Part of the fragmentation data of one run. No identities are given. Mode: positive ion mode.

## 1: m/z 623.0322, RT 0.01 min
strong (>30%): 477.988 540.005 558.013 623.031
medium (5-30%): 125.994 267.937 287.946 331.954 333.949 349.965 351.954 393.967 413.973 415.974 455.981 475.992 478.984 540.092

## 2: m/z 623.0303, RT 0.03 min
strong (>30%): 393.967 415.969 455.987 475.997 477.990 540.007 558.012 623.031
medium (5-30%): 204.982 227.988 269.947 269.999 311.952 331.952 354.942 413.975 477.001 541.005

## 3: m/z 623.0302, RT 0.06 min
strong (>30%): 475.994 540.007 623.030
medium (5-30%): 125.991 269.938 329.958 331.956 349.958 351.955 373.969 393.968 413.979 415.972 455.981 457.975 477.994 558.015 559.007

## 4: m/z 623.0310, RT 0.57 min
strong (>30%): 540.005 623.029
medium (5-30%): 125.992 330.969 332.021 353.955 393.972 413.977 414.115 415.969 455.988 475.998 477.990 478.985 479.986 542.020 558.018 560.024

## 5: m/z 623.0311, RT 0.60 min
strong (>30%): 540.008 623.033
medium (5-30%): 95.048 268.988 331.968 351.958 353.954 414.948 415.967 422.939 455.981 475.993 477.988 478.986 541.005 541.053 558.012 559.032

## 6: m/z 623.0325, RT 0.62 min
strong (>30%): 477.988 540.005 623.029
medium (5-30%): 125.987 289.944 311.954 346.187 350.948 393.969 394.973 440.192 455.547 457.978 476.011 541.008 558.019 559.025 620.643

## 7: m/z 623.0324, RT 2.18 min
strong (>30%): 477.990 540.006 558.016 623.032
medium (5-30%): 274.938 288.926 289.937 331.956 371.960 373.970 391.978 393.971 415.973 455.987 457.981 475.988 540.060 541.011

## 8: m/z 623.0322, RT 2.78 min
strong (>30%): 540.004 623.031
medium (5-30%): 125.990 133.064 164.933 217.084 243.126 353.956 371.979 393.969 413.978 415.970 433.979 457.982 466.193 476.006 477.011 477.988

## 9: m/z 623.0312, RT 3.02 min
strong (>30%): 477.991 540.009 623.030
medium (5-30%): 136.073 211.046 231.112 331.957 337.107 353.952 391.992 393.968 395.961 456.000 468.153 475.993 478.993 541.012 558.018

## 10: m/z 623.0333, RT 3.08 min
strong (>30%): 415.972 455.992 477.993 540.005 623.030
medium (5-30%): 193.038 212.110 213.160 230.105 291.934 317.945 329.050 331.949 393.973 475.996 541.007 558.014 559.025

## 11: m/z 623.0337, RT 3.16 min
strong (>30%): 540.005 558.013 623.035
medium (5-30%): 104.989 159.119 185.164 213.168 222.892 290.008 315.229 351.953 366.167 393.961 413.973 440.989 476.109 477.985 500.091

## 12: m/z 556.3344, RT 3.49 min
strong (>30%): 171.150 199.145 215.139 229.116 328.188
medium (5-30%): 116.070 197.132 204.012 211.150 227.093 228.131 229.155 243.130 269.099 329.154 340.186 402.215 456.208

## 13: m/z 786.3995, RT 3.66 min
strong (>30%): 300.154
medium (5-30%): 160.047 197.105 205.060 277.118 293.212 301.160 357.175 374.202 383.210 388.219 410.164 454.258 471.289 487.251 510.302 521.007 584.323

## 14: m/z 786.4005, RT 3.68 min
strong (>30%): 300.155
medium (5-30%): 115.040 149.006 203.099 213.087 279.123 301.164 357.163 357.188 374.172 375.179 394.088 396.071 523.332 534.303 543.208 612.331 647.070

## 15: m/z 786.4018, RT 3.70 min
strong (>30%): 300.154 301.160
medium (5-30%): 116.072 120.087 212.153 249.134 277.120 283.203 356.159 374.171 469.275 481.298 510.289 540.713 599.213 692.129 748.266 786.393

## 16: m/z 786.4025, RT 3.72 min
strong (>30%): 102.056 211.142 300.156 301.160
medium (5-30%): 173.097 185.160 208.097 274.098 327.134 374.172 459.263 488.262 510.298 592.373 656.047 680.351 750.534 757.682

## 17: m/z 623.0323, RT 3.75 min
strong (>30%): 393.968 475.994 477.988 540.008 558.017 623.034
medium (5-30%): 163.067 188.161 191.123 213.087 265.029 291.936 395.976 400.483 413.965 415.977 455.983 541.013

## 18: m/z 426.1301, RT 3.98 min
strong (>30%): 275.081 276.083
medium (5-30%): 134.075 176.055 185.055 188.058 197.070 202.072 203.075 209.074 234.081 240.126 247.086 248.091 251.083 253.061 409.120 426.125

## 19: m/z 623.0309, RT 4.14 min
strong (>30%): 475.989 477.988 540.003 623.030
medium (5-30%): 56.028 71.938 104.050 169.134 279.097 289.936 358.142 393.965 413.981 433.093 455.985 457.989 540.113 558.015

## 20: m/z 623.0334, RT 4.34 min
strong (>30%): 475.990 540.007 623.031
medium (5-30%): 184.966 208.108 216.081 248.986 289.951 351.958 393.973 398.076 420.209 456.988 477.996 496.006 541.007 555.607 558.021

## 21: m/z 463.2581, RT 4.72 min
strong (>30%): 232.134
medium (5-30%): 110.070 133.062 136.057 192.944 193.146 211.072 228.951 232.069 233.137 235.132 273.040 276.161 314.901 350.926 354.180 392.008 408.138

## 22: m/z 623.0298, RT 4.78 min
strong (>30%): 289.936 415.959 455.986 540.000 623.027
medium (5-30%): 199.019 233.069 241.045 275.179 290.987 339.034 351.967 408.937 454.508 477.989 496.523 565.292 606.247

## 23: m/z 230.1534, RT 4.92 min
strong (>30%): 159.069 172.076 184.076 185.082 230.155
medium (5-30%): 91.054 92.064 105.028 120.046 126.042 130.066 131.835 144.051 159.026 160.071 168.080 170.060 171.074

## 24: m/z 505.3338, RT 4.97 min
strong (>30%): 505.334
medium (5-30%): 107.085 108.955 114.921 186.059 239.003 251.035 251.164 259.012 284.185 286.949 306.206 319.152 319.237 333.210 358.097 378.996 393.185

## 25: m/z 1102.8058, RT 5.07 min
strong (>30%): 540.917 542.910 560.895 562.897 563.898 564.894
medium (5-30%): 312.120 374.070 538.918 541.916 543.909 544.919 561.908 578.906 579.921 580.910 584.859 780.843

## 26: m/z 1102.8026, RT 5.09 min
strong (>30%): 540.919 560.899 562.895 564.894
medium (5-30%): 304.112 396.942 539.904 541.910 542.910 561.867 561.899 562.322 562.971 563.899 564.973 565.889 607.118 956.037

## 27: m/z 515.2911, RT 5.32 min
strong (>30%): 258.148
medium (5-30%): 120.081 123.119 157.024 202.047 202.138 215.140 222.895 257.948 258.190 259.154 263.094 299.956 313.203 323.045 371.230 403.017 417.325

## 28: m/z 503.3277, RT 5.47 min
strong (>30%): 244.169 260.164
medium (5-30%): 245.172 261.168
weak (<5%): 110.030 120.867 120.974 182.092 197.105 198.044 202.101 203.117 215.007 223.106 236.783 243.825 246.174 301.194

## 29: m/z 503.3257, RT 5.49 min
strong (>30%): 244.170 260.164
medium (5-30%): 245.173 261.167
weak (<5%): 159.070 162.057 186.087 207.985 214.258 220.097 240.857 242.153 243.874 246.177 253.973 257.173 262.170 280.887

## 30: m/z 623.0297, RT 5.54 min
strong (>30%): 540.006 558.018 621.422 623.029
medium (5-30%): 175.122 211.914 260.164 289.940 290.012 393.969 399.211 403.069 413.966 455.986 457.987 476.000 477.991 559.031

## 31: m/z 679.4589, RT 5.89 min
strong (>30%): 679.460
medium (5-30%): 118.092 208.973 280.121 346.953 368.940 401.981 405.192 422.250 453.184 495.266 539.149 557.882 558.192 567.071 616.995 618.111 641.472

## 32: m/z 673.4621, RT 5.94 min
strong (>30%): 333.989 341.207 357.202 359.218 360.220
medium (5-30%): 117.092 184.075 260.169 307.023 317.207 341.263 342.210 353.201 356.222 358.217 361.224 363.217 579.239

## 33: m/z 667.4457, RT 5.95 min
strong (>30%): 335.191 352.207 353.201 371.213 632.420
medium (5-30%): 130.997 216.227 271.076 276.159 336.186 336.229 337.233 351.172 354.202 359.215 372.211 613.426 631.426

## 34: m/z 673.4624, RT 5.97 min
strong (>30%): 341.209 359.215
medium (5-30%): 117.095 143.159 145.104 170.102 177.156 233.176 273.063 307.021 318.212 333.991 351.992 353.194 359.178 360.221 361.235 489.088

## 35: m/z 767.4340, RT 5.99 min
strong (>30%): 453.188 454.189
medium (5-30%): 177.815 209.087 266.030 337.226 359.214 367.273 401.973 422.069 438.193 449.137 454.245 457.203 521.021 572.665 673.040 729.051

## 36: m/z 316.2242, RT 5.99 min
strong (>30%): 159.067 184.074 198.091 298.214
medium (5-30%): 77.038 117.064 130.061 158.080 160.074 161.074 172.077 173.083 175.068 199.095 201.113 230.138 299.222 314.212

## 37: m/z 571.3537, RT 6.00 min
strong (>30%): 260.162 286.179
medium (5-30%): 92.970 149.019 149.123 162.054 174.793 186.051 258.143 261.166 287.185 290.164 302.807 312.187 337.232 363.106 375.201 470.060

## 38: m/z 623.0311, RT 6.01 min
strong (>30%): 331.951 477.992 540.005 558.012 623.031
medium (5-30%): 103.005 168.011 235.168 269.935 337.237 393.976 455.985 475.993 476.478 477.129 482.297 496.882 521.937

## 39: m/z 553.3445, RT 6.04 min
strong (>30%): 268.169 286.178
medium (5-30%): 121.096 160.078 197.831 199.094 269.168 270.185 271.189 276.159 280.114 282.143 287.182 288.203 308.164 321.008 370.989 476.191

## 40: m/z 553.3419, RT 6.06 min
strong (>30%): 268.169 270.186 286.182
medium (5-30%): 100.951 115.006 160.083 167.026 168.007 179.100 184.080 200.153 210.089 213.078 269.174 271.189 287.185 350.925 432.361

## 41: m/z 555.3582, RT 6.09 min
strong (>30%): 270.185 286.180
medium (5-30%): 113.136 149.026 260.168 268.170 271.188 271.218 283.133 287.183 288.194 437.190 438.197 439.212
weak (<5%): 182.060 211.095 286.979 316.847

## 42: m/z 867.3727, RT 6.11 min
strong (>30%): 453.166
medium (5-30%): 437.193 454.171 455.166 605.533
weak (<5%): 147.011 157.132 371.173 400.038 430.912 435.251 438.192 456.172 456.886 457.212 601.270 678.092 729.007

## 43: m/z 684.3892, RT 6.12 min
strong (>30%): 268.169 270.185
medium (5-30%): 269.172 271.189 437.194
weak (<5%): 86.104 106.053 116.905 159.066 243.722 247.232 251.816 267.112 267.156 268.047 270.066 405.119 623.032

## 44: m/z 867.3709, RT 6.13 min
strong (>30%): 453.168 454.171
medium (5-30%): 241.082 421.204 437.194 438.199 455.164 457.173
weak (<5%): 275.064 344.923 390.227 408.724 449.184 456.158 577.355 704.989 709.337 740.311

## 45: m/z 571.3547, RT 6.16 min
strong (>30%): 260.166 286.179 287.183
medium (5-30%): 131.002 171.099 176.038 269.139 284.181 284.209 287.236 293.029 309.198 311.117 315.197 349.115 349.152 361.044 437.194

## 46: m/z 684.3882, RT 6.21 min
strong (>30%): 270.185 271.187 272.200
medium (5-30%): 272.245 273.205 274.217 546.893
weak (<5%): 179.904 209.110 219.133 227.264 274.182 274.830 310.959 312.879 320.189 352.013 416.781

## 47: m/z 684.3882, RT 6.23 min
strong (>30%): 270.185 272.200
medium (5-30%): 154.845 176.086 178.906 261.761 269.915 271.189 272.157 272.986 273.204 274.197 292.156 292.179 294.180 366.100 519.044 602.030

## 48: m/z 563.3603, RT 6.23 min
strong (>30%): 289.194 292.167 294.183 295.185
medium (5-30%): 191.021 227.057 255.130 258.190 270.188 272.204 273.205 284.199 288.200 290.200 292.002 296.202 312.188 436.970

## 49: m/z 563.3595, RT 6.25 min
strong (>30%): 272.202 273.205 288.195 289.200 292.169 294.182 295.188
medium (5-30%): 64.044 174.052 201.116 205.062 221.041 263.917 272.013 290.205 293.167 312.199 561.329

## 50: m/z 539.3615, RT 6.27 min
strong (>30%): 270.185 272.201
medium (5-30%): 271.189 273.205
weak (<5%): 107.903 159.065 184.075 185.082 186.088 222.987 272.121 273.280

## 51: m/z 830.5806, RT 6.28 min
strong (>30%): 270.184 272.201 288.197
medium (5-30%): 271.189 273.204 288.240 289.200 290.208
weak (<5%): 175.946 184.075 187.840 200.806 229.087 274.204 291.218 292.171 294.181 559.396

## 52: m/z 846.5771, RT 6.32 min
strong (>30%): 272.202 288.195
medium (5-30%): 193.972 225.932 270.186 271.186 273.203 273.212 289.198 387.131 497.218 661.603 752.994 808.001
weak (<5%): 184.075 291.194 292.162 560.392

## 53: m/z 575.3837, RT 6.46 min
strong (>30%): 288.194 289.202
medium (5-30%): 102.091 118.923 123.120 129.041 153.126 226.205 234.005 241.907 247.129 261.160 291.238 342.936 379.216 408.142 415.832 485.305

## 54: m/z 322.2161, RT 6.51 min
strong (>30%): 159.068 172.076 322.220
medium (5-30%): 130.064 144.042 146.027 158.058 160.018 160.068 173.083 173.110 177.045 185.079 191.049 197.091 210.092 229.026 265.142

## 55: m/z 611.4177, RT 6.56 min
strong (>30%): 298.217 299.221 314.211
medium (5-30%): 296.199 297.199 300.222 312.197 315.212
weak (<5%): 77.100 165.071 172.078 212.104 257.207 282.221 313.235 315.349 316.218 329.086

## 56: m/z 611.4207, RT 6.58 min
strong (>30%): 298.217 314.212
medium (5-30%): 296.202 299.222 315.215
weak (<5%): 124.112 141.012 157.084 172.109 174.051 198.092 217.823 266.958 297.199 300.227 310.980 315.281 316.219

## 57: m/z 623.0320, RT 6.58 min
strong (>30%): 314.210 322.275 477.982 540.007 558.018 623.031
medium (5-30%): 246.164 334.950 393.972 411.978 413.973 416.974 453.259 455.981 475.996 493.251 502.173 511.171

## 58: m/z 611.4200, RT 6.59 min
strong (>30%): 298.217 314.213
medium (5-30%): 296.204 297.207 299.221 315.216
weak (<5%): 88.899 154.974 167.028 198.090 202.098 216.136 234.133 240.136 313.231 314.150 389.183 393.261

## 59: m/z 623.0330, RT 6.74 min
strong (>30%): 351.963 393.986 455.990 475.993 477.986 540.013 541.008 558.012 623.033
medium (5-30%): 131.954 210.919 212.151 314.214 337.948 413.991 495.992 540.078 621.417

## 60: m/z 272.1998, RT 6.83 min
strong (>30%): 146.060 159.068 172.077 175.063 184.075 186.055 188.071 272.201
medium (5-30%): 104.052 110.095 130.065 147.068 159.024 163.055 176.072 183.067 185.082 270.187

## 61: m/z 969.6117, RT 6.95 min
strong (>30%): 673.379 674.382
medium (5-30%): 189.191 241.085 315.219 319.230 359.278 360.286 477.203 485.367 503.288 575.656 630.612 673.489 674.485 675.382 695.356 769.283

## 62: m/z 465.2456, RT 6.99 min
strong (>30%): 465.242
medium (5-30%): 68.983 97.066 109.106 125.024 148.030 173.081 201.057 203.120 211.150 221.124 250.103 256.004 260.162 291.068 293.161 304.671 403.221

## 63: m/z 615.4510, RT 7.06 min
strong (>30%): 298.217 299.217 300.233 316.227 317.228 319.223
medium (5-30%): 111.044 185.079 301.232 313.235 317.272 323.221 323.271 328.192 340.283 416.229 447.227 465.220

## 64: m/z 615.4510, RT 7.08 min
strong (>30%): 298.219 300.230 316.224
medium (5-30%): 85.047 87.042 215.129 268.930 275.067 287.320 298.100 301.243 319.227 322.267 325.235 359.226 484.867 506.034 541.107

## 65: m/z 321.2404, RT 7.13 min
strong (>30%): 159.067 172.076 184.077 198.092 199.101 210.093 211.101
medium (5-30%): 105.052 111.065 131.090 149.012 158.060 171.065 183.071 185.077 187.007 196.080 218.014

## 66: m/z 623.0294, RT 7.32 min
strong (>30%): 93.070 349.277 395.963 415.969 477.989 540.008 558.007 623.030
medium (5-30%): 94.076 119.099 242.283 289.998 297.297 442.246 443.664 455.973 610.320 621.418

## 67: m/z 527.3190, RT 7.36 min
strong (>30%): 211.127 357.185 381.261 527.317
medium (5-30%): 124.999 159.859 167.982 169.047 177.818 184.075 212.132 229.216 356.894 358.195 368.142 402.156 411.206 465.238

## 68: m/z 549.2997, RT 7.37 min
strong (>30%): 379.171 380.175
medium (5-30%): 79.931 104.995 117.004 149.816 195.001 233.115 234.114 272.127 288.156 319.221 360.206 361.146 364.296 378.864 381.173 549.297

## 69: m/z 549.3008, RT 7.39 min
strong (>30%): 379.171 380.172
medium (5-30%): 149.021 165.089 171.071 177.132 184.115 209.188 215.106 247.242 251.129 252.107 254.102 275.130 286.179 291.089 379.222 381.189

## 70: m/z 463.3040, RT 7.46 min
strong (>30%): 463.305
medium (5-30%): 111.046 140.070 169.046 169.088 180.958 220.085 242.278 243.096 307.213 308.203 319.241 320.226 370.155 371.208 378.203 388.231 415.995

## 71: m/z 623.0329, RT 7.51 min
strong (>30%): 319.222 393.967 455.990 477.979 540.004 558.023 623.033
medium (5-30%): 153.131 245.941 291.933 323.258 327.238 351.963 395.012 434.986 436.999 540.104 616.070

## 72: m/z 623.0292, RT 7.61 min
strong (>30%): 107.091 153.125 191.974 214.138 242.912 291.017 319.225 354.939 393.973 477.987 540.009 558.013 620.447 623.025
medium (5-30%): 361.357 540.068 590.399 610.133

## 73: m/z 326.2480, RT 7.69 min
strong (>30%): 159.067 326.246
medium (5-30%): 81.074 93.080 95.091 108.042 135.117 146.066 172.077 178.048 184.077 185.080 186.090 198.086 199.101 217.084 283.147 324.231

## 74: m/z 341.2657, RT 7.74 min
strong (>30%): 159.070 172.075 175.062 176.070 188.069 341.265
medium (5-30%): 118.075 160.073 160.119 161.082 173.078 184.075 198.097 212.104 215.115 256.173 270.183 282.221

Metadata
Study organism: Homo sapiens
MS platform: maXis
Preparation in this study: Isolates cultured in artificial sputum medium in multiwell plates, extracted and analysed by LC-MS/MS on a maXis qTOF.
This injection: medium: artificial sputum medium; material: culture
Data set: CF Strains ASM Media
